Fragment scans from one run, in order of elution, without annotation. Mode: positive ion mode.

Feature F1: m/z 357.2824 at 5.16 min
mass/charge:
357.282,145.102,163.078,161.134,147.120,275.212,133.103,119.089,96.094,201.111,201.160,215.184,171.117,216.183,355.290,195.136,95.084,203.144
I:
100,13,12,10,9,9,8,8,7,6,6,6,6,6,6,6,6,6

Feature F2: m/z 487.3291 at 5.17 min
mass/charge:
487.324,308.839,351.102,282.955,448.233,289.040,173.020,475.069,123.079,485.312,175.152,143.093,198.206,195.143,426.926,169.020,225.154,267.077
I:
100,11,10,10,9,9,9,9,8,8,8,7,7,7,7,7,7,7

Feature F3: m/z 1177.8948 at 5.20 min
mass/charge:
357.282,785.599,358.285,786.601,375.292,787.607,339.273,376.296,359.289,195.141,275.203,749.578,247.172,201.165,161.134,215.179,243.213,321.261
I:
100,34,24,17,11,5,4,3,3,3,2,2,2,2,2,2,2,2

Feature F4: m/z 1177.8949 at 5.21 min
mass/charge:
357.282,785.602,358.285,786.601,375.294,339.274,787.616,359.291,376.296,275.197,221.155,783.278,175.150,189.164,195.140,393.302,203.183,201.163
I:
100,38,27,18,12,6,4,4,3,3,3,3,2,2,2,2,2,2

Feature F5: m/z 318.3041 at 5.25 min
mass/charge:
318.302,149.064,265.263,107.089,281.251,123.090,276.898,300.293,306.973,83.086,282.302,291.029,195.027,257.164,258.073,283.287,316.268,196.931
I:
100,12,12,10,10,9,9,9,9,9,9,8,8,7,7,7,7,7

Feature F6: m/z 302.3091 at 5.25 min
mass/charge:
302.308,91.070,171.009,236.177,284.301,88.070,168.037,260.127,155.046,219.089,158.993,180.058,298.789,242.037
I:
100,12,10,10,10,9,9,8,7,7,6,6,6,5

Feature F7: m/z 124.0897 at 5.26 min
mass/charge:
124.088,84.960,82.071,115.964,98.064
I:
100,14,8,4,4

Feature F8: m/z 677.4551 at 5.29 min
mass/charge:
677.450,365.142,352.055,117.093,674.517,675.505,133.090,153.069,83.090,365.064,538.530,648.384,154.990,539.530,575.351,352.244,636.361,264.274
I:
100,9,9,8,7,7,6,6,6,6,6,6,5,5,5,5,5,4

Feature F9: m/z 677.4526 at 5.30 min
mass/charge:
677.454,365.133,504.837,615.830,538.537,167.069,653.218,174.999,480.074,538.972,324.926,511.481,225.114,638.960,659.892,579.250,227.949,538.507
I:
100,19,9,8,8,7,6,6,6,6,6,6,6,6,6,5,5,5

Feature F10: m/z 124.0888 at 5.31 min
mass/charge:
124.089,83.060
I:
100,5

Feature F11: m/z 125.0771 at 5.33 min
mass/charge:
125.076,108.047,107.068,84.960
I:
100,18,18,8

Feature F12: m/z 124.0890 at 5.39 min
mass/charge:
124.088,83.059
I:
100,5

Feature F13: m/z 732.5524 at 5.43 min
mass/charge:
732.555,117.090,715.535,716.528,233.177,541.421,115.073,291.211,575.417,184.079,710.980,175.136,642.106,234.174,173.117,676.189,331.201,408.311
I:
100,48,23,15,14,13,12,12,11,11,11,10,10,9,8,8,8,8

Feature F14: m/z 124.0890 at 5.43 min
mass/charge:
124.088,82.930
I:
100,2

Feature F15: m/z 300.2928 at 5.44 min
mass/charge:
282.283,283.286,276.196,252.270,258.942,264.278,298.149,268.961,285.084,209.144,252.936,203.182,234.920,253.269,150.140,169.127,194.997,282.328
I:
100,16,7,6,6,5,5,5,5,4,4,4,4,4,4,4,4,4

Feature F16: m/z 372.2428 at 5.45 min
mass/charge:
370.301,356.215,85.032,268.269,311.185,230.934,357.222,192.908,204.044,319.265,367.805,285.117,319.683,313.939,350.349,285.250,370.227,97.027
I:
100,62,36,21,17,16,15,14,14,14,14,14,13,13,13,12,12,11

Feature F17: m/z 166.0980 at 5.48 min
mass/charge:
166.098,84.960,124.088,124.065,162.006,125.983,102.969,125.093,143.999,151.017,149.077
I:
100,57,41,13,13,13,11,9,7,7,6

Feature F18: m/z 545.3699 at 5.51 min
mass/charge:
545.370,531.890,402.985,162.120,98.983,300.259,168.041,190.958,245.051,342.424,504.275,375.867,303.205,187.994,503.317,249.211,315.002,331.187
I:
100,11,10,9,9,9,8,7,7,7,7,7,7,7,7,6,6,6

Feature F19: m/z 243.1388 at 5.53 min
mass/charge:
243.138,210.046,191.037,156.080,140.934,125.021,139.112,119.081,116.978,135.081,159.971,193.048,227.126,156.981,172.015,240.019
I:
100,16,11,10,10,8,8,8,7,7,7,7,7,6,5,5

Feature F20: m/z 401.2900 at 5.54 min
mass/charge:
401.291,197.054,369.297,133.971,399.316,225.019,210.886,366.304,197.005,291.137,384.317,334.276,338.931,390.000,121.102,146.995,358.023,109.099
I:
100,11,10,9,8,8,7,7,6,6,5,5,5,5,5,5,5,5

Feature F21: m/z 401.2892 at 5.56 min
mass/charge:
401.292,399.309,133.052,353.978,383.271,163.074,377.000,385.305,250.937,319.161,198.082,293.028,83.029,360.139,290.859,122.024,327.247,202.019
I:
100,21,9,9,9,8,8,8,7,7,7,7,6,6,6,6,6,5

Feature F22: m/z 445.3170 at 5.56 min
mass/charge:
445.317,397.327,424.095,221.112,443.212,348.129,242.932,294.951,430.357,130.049,165.096,410.048,95.084,413.311,419.177,207.023,367.208,385.130
I:
100,12,11,11,11,9,8,8,8,8,8,8,7,7,7,6,6,6

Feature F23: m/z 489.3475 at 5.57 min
mass/charge:
464.029,162.116,90.068,384.752,457.542,350.186,255.142,335.658,382.240,185.000,193.054,143.999,191.025,233.105,337.086,428.196,429.172,324.303
I:
100,98,73,73,71,69,62,62,60,58,56,52,52,50,50,50,50,48

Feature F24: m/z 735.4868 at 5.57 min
mass/charge:
735.498,184.077,591.522,158.928,164.932,506.618,265.990,612.586,687.027,174.848,531.329,664.614,197.114,580.207,624.358,313.152,396.872,577.272
I:
100,22,10,9,9,9,8,8,8,8,8,8,8,8,8,7,7,7

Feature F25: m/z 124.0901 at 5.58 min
mass/charge:
124.088,115.944,83.057,116.968,84.958,98.018,84.066
I:
100,2,2,2,2,2,1

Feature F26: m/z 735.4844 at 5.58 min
mass/charge:
733.596,232.991,173.032,138.051,608.987,619.086,733.754,158.916,358.060,602.121,175.129,622.016,698.994,236.960,368.853,496.314,269.028,480.392
I:
100,95,92,79,74,74,74,71,71,71,68,68,68,66,66,66,63,63

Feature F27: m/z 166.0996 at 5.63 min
mass/charge:
124.088,166.096,84.960,84.042,148.068,102.866
I:
100,36,21,7,6,6

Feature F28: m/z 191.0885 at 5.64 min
mass/charge:
191.088,145.106,174.069,173.090,123.981,154.062,140.029,185.032,146.069,103.041,164.093,165.073,169.961,189.071,166.984,148.071
I:
100,13,12,10,9,9,8,8,7,7,7,7,7,6,5,5

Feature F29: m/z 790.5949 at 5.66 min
mass/charge:
790.605,184.076,117.091,99.082,132.969,229.009,388.364,468.040,675.037,90.981,168.040,774.581,623.013,702.014,135.028,158.047,749.265,622.043
I:
100,62,56,31,25,25,25,25,24,23,22,22,21,21,20,19,18,18

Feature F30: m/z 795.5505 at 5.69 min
mass/charge:
795.553,792.599,791.612,793.614,209.146,679.474,249.261,155.009,237.149,646.286,292.229,357.273,522.278,701.457,725.126,725.668,194.094,419.915
I:
100,3,3,1,1,1,1,1,1,1,1,1,1,1,1,1,1,1

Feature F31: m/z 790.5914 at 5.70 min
mass/charge:
790.601,783.596,659.763,370.886,572.032,675.095,773.553,75.045,175.127,695.289,520.947,173.098,220.984,400.957,168.036,184.073,268.057,305.969
I:
100,31,29,28,28,28,28,27,27,26,25,24,24,24,23,23,23,23

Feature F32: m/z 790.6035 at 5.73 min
mass/charge:
790.598,184.076,699.910,208.853,99.081,602.497,155.038,234.186,286.990,742.363,137.059,185.078,365.125,588.853,788.636,338.130,349.911,372.998
I:
100,70,30,27,26,26,24,22,21,21,21,21,20,20,20,19,19,18

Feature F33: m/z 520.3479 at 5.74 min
mass/charge:
184.075,520.346,125.000,185.073,421.964,90.977,347.185,435.018,86.099,309.041,183.118,348.099,166.065,453.909,483.313,284.992,358.889,186.078
I:
100,59,24,18,14,14,12,12,11,11,10,10,10,10,10,9,9,8

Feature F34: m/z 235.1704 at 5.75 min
mass/charge:
235.173,179.110,213.118,211.008,225.011,125.033,219.139,232.933,195.034,95.049,188.091,152.977,175.972,212.993
I:
100,15,10,8,8,7,7,6,5,5,5,5,5,4

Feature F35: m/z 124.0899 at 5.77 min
mass/charge:
124.088,108.065,93.111,84.964,84.079
I:
100,5,4,3,3

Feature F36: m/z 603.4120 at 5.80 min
mass/charge:
603.416,341.310,343.322,423.127,275.198,556.233,373.285,577.298,320.229,387.091,177.017,600.479,425.217,445.312,355.265,457.225,493.052,335.050
I:
100,42,8,8,7,6,6,6,5,5,5,5,5,5,5,5,5,5

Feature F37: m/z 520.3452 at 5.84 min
mass/charge:
520.345,184.075,104.108,502.330,86.098,503.335,337.284,125.000,518.325,185.082,183.930,477.007,93.071,232.904,177.094,251.135,490.564,504.528
I:
100,49,18,5,4,2,2,2,2,2,1,1,1,1,1,1,1,1

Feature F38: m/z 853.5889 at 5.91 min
mass/charge:
853.598,104.105,792.705,623.286,676.374,192.105,646.327,138.014,283.151,364.655,811.036,286.994,117.084,257.161,520.344,204.091,557.265,366.136
I:
100,9,9,7,7,7,7,6,6,6,6,6,6,6,6,6,6,5

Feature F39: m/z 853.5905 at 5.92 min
mass/charge:
853.599,812.999,204.083,175.122,429.291,813.494,96.043,223.049,117.093,447.192,456.322,757.260,851.589,104.108,335.151,352.123,434.794,513.224
I:
100,10,10,7,6,6,6,6,5,5,5,5,5,5,5,5,5,5

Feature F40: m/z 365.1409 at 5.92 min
mass/charge:
365.140,363.252,251.130,233.112,332.725,180.987,283.914,283.067,281.008,285.074,243.052,300.323,225.010
I:
100,12,8,8,8,7,7,7,6,6,5,5,4

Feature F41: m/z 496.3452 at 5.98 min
mass/charge:
184.076,496.345,125.003,393.241,313.285,184.109,86.096,407.190,237.211,340.931,101.073,86.079,186.064,261.101,173.004,403.176,167.042,267.165
I:
100,42,13,5,4,4,4,3,3,3,3,3,3,3,2,2,2,2

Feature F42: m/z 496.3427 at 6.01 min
mass/charge:
184.075,496.345,314.279,125.002,331.285,155.012,239.239,184.049,313.259,162.037,257.251,275.261,95.079,463.703,185.082,88.040,454.291,337.242
I:
100,52,17,14,8,8,8,7,6,5,5,5,5,5,5,4,4,4

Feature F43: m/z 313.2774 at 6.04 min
mass/charge:
149.061,313.281,105.035,152.016,117.094,91.054,95.084,137.101,234.991,135.009,123.066,240.207,311.269,239.236,271.286,201.118,257.250,168.036
I:
100,35,15,10,9,9,8,8,7,6,6,6,6,6,6,5,5,5

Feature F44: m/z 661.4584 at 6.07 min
mass/charge:
661.456,337.114,299.148,500.142,604.804,204.000,281.061,231.985,268.911,367.716,477.342,284.116,347.919,639.621,299.263,181.160,298.987,561.503
I:
100,12,11,11,11,11,11,10,9,8,8,8,7,7,7,6,6,6

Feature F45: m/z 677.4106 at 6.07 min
mass/charge:
677.410,631.415,538.524,365.141,87.045,388.888,539.519,536.551,473.302,278.264,320.795,480.266,573.361,399.093,639.289,421.687,491.159,516.605
I:
100,22,22,14,12,11,10,9,8,8,8,7,7,7,7,6,6,6

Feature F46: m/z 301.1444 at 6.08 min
mass/charge:
301.145,299.153,88.040,265.981,127.045,81.070,280.901,285.146,123.117,248.010,284.293,173.088,253.200,83.084,143.940,241.108,228.981,151.983
I:
100,12,8,8,8,8,7,7,6,6,6,6,6,5,5,5,5,4

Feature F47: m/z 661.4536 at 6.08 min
mass/charge:
661.461,186.078,522.528,239.053,76.975,145.100,475.262,218.167,428.037,232.101,229.160,521.454,538.335,659.502,207.008,523.450,529.015,599.033
I:
100,11,10,10,8,8,8,7,7,7,6,6,6,6,6,6,6,6

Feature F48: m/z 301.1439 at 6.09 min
mass/charge:
301.145,84.082,279.058,211.831,154.942,83.977,121.105,291.135,132.984,246.018,242.281,123.105,156.888,212.935,136.932,168.040,261.184
I:
100,10,7,7,5,5,5,5,5,5,4,4,4,4,3,3,3

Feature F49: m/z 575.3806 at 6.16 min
mass/charge:
313.281,575.381,518.325,314.284,515.322,555.277,459.229,573.386,524.816,104.114,491.316,335.044,518.239,283.215,460.241,275.027,384.956,217.045
I:
100,87,35,30,25,19,17,15,14,13,12,12,11,11,11,10,10,10

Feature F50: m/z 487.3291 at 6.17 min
mass/charge:
487.330,484.278,148.006,485.279,239.127,313.282,449.280,176.024,206.123,370.163,229.031,405.119,104.106,120.080,485.796,409.011,479.462,381.937
I:
100,8,7,7,7,6,6,5,5,5,4,4,4,4,4,4,4,4

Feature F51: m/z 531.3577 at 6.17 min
mass/charge:
531.353,104.107,426.896,511.405,427.202,266.819,393.876,257.214,318.015,467.318,250.888,327.196,446.108,193.102,346.273,389.998,437.194,529.331
I:
100,12,10,10,9,7,7,7,7,7,7,7,7,6,6,6,6,6

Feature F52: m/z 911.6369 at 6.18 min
mass/charge:
911.636,104.107,459.251,515.355,233.170,281.041,485.685,344.002,460.259,892.479,105.106,175.134,228.089,229.143,236.048,805.452,862.992,194.122
I:
100,14,7,6,5,5,5,5,5,5,4,4,4,4,4,4,4,4

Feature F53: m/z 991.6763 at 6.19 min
mass/charge:
496.344,184.074,991.683,104.107,518.323,497.349,185.088,459.257,315.285,436.455,519.329,512.350,360.208,526.244,759.017,120.987,478.349,948.272
I:
100,80,63,33,29,26,17,15,12,12,12,11,10,10,10,10,9,9

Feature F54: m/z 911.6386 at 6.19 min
mass/charge:
911.636,184.084,463.252,908.940,497.197,104.107,683.786,415.203,672.140,733.336,175.136,249.118,254.986,441.209,445.247,592.352,117.090,276.975
I:
100,12,8,7,6,6,6,6,6,6,5,5,5,5,5,5,5,5

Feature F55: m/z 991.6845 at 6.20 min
mass/charge:
496.344,184.077,497.352,991.679,459.262,518.336,104.102,104.111,227.175,380.007,297.129,315.946,319.004,392.063,613.058,958.160,100.115,463.201
I:
100,54,38,28,11,10,10,10,9,9,7,7,7,7,7,7,7,7

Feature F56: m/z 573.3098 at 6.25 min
mass/charge:
313.278,314.277,155.013,555.295,261.035,317.073,556.308,322.937,518.319,183.956,549.965,459.231,519.320,315.286,463.028,537.279,304.193,335.079
I:
100,34,20,14,11,11,11,11,11,8,8,8,7,7,7,7,7,7

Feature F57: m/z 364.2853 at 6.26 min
mass/charge:
364.287,362.677,222.986,217.082,308.352,226.959,138.094,239.125,247.166,327.020,161.135,87.043,130.109,89.059,204.997
I:
100,46,34,30,30,28,27,27,26,21,20,19,19,18,17

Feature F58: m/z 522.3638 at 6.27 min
mass/charge:
522.358,184.075,104.107,519.333,520.334,460.265,339.290,461.253,185.075,520.272,86.098,166.066,341.310,506.289,494.785,349.335,180.993,508.302
I:
100,71,49,48,25,21,15,12,8,8,6,6,6,6,5,5,5,5

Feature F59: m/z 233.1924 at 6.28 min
mass/charge:
233.194,95.085,217.158,131.001,149.010,185.143,217.137,218.158,143.146,90.980,159.118,147.111,173.081,191.944,112.991
I:
100,13,10,8,7,7,7,7,7,5,5,5,5,5,4

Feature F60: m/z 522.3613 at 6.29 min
mass/charge:
522.359,184.076,104.107,520.336,519.328,460.255,185.075,146.983,249.992,339.303,505.358,502.341,520.264,461.257,490.510,247.253,340.158,381.846
I:
100,83,27,16,14,8,7,5,5,5,5,4,4,4,3,3,3,3

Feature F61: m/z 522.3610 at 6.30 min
mass/charge:
522.361,184.075,104.108,520.350,519.321,341.312,125.001,504.348,105.111,339.289,258.109,185.079,86.097,319.108,167.977,184.021,519.196,340.292
I:
100,65,30,10,8,5,5,4,4,3,3,2,2,1,1,1,1,1

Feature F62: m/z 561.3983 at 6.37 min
mass/charge:
180.898,544.503,177.114,313.280,173.100,416.739,468.064,231.070,336.000,345.248,559.346,303.029,559.304,241.027,324.205,350.062,192.959,242.292
I:
100,84,79,79,76,74,74,71,68,68,68,66,66,63,63,63,61,61

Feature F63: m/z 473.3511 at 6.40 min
mass/charge:
473.349,117.091,430.983,227.024,236.083,345.246,211.095,339.078,175.124,120.089,200.955,286.088,374.244,216.061,285.247,291.229,375.239,460.262
I:
100,24,14,12,10,10,9,9,8,7,7,7,7,7,7,7,7,7

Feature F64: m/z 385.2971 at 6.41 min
mass/charge:
385.298,123.034,241.160,383.290,207.047,215.062,316.941,337.662,345.739,134.109,294.945,361.879,136.038,184.079,283.258,267.087,284.180,119.087
I:
100,6,6,6,6,6,5,5,5,5,5,5,5,4,4,4,4,4

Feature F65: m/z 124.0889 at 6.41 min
mass/charge:
124.088,83.060
I:
100,3

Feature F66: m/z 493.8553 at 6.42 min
mass/charge:
184.075,104.107,117.093,125.001,259.113,337.107,186.121,313.276,229.062,339.292,202.044,86.095,473.294,331.001,407.065,83.011,136.107,144.074
I:
100,51,15,15,7,7,5,5,5,5,5,4,4,4,4,4,4,4

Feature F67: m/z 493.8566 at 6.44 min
mass/charge:
184.075,104.107,125.002,478.326,313.274,314.280,355.337,117.088,302.216,282.022,173.031,81.072,175.139,207.025,157.107,99.080,151.096,185.076
I:
100,17,7,7,5,5,4,3,3,3,3,3,3,3,3,3,3,3

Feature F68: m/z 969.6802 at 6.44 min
mass/charge:
969.674,807.820,430.801,965.911,101.096,135.001,866.842,196.869,609.348,302.951,459.185,756.118,830.778,965.725,967.008,120.082,965.793,669.425
I:
100,10,9,9,8,7,7,7,7,6,6,6,6,6,6,6,6,6

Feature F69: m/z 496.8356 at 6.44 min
mass/charge:
184.076,104.107,496.829,185.075,125.002,313.287,353.304,478.337,88.043,457.253,409.186,494.357,287.151,98.858,217.193,337.283,105.105,419.257
I:
100,18,14,12,7,6,6,6,5,5,4,4,4,4,4,4,3,3

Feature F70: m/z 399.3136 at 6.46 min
mass/charge:
399.313,85.031,341.263,381.323,251.139,229.955,97.109,173.096,357.145,322.321,342.915,367.756,144.104,315.190,367.012,88.052,181.078,334.882
I:
100,34,15,13,13,12,10,10,10,9,8,8,8,8,7,7,7,7

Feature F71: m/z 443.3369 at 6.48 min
mass/charge:
443.341,423.146,139.026,441.314,123.117,259.212,311.201,191.015,347.153,142.030,426.318,231.954,397.274,85.030,100.991,380.262,374.836,440.833
I:
100,11,10,9,9,9,9,8,7,7,7,7,7,7,7,7,6,6

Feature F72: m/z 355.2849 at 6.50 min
mass/charge:
355.287,331.304,131.090,288.934,230.150,287.934,315.047,353.169,216.016,184.074,254.086,316.954,353.097,270.793,185.140,328.903,222.941,353.269
I:
100,20,13,10,9,9,9,9,7,7,7,7,7,6,6,6,6,6

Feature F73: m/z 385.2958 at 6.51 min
mass/charge:
385.294,383.323,219.229,365.911,183.068,383.242,290.115,97.101,131.010,325.339,332.981,169.034,204.187,280.017,323.846,365.305,221.072,339.053
I:
100,16,8,7,6,6,6,6,6,6,6,6,6,5,5,5,4,4

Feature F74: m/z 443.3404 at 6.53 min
mass/charge:
443.340,397.274,441.259,143.036,113.064,204.076,421.035,343.838,121.096,329.055,377.302,163.114,155.006,282.935,165.127,441.194,229.026,440.315
I:
100,9,9,6,5,5,5,5,5,5,5,5,5,5,4,4,4,4

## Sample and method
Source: Homo sapiens
MS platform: impact
Study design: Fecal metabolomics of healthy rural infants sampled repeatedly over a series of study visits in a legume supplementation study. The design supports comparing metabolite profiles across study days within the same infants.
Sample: time: day 0; extract: ethanol-water (9:1); material: feces; method: C18 reverse phase, ESI positive, Maxis Impact HD; clinical group: healthy
Project: Malawi Legume Study
Repository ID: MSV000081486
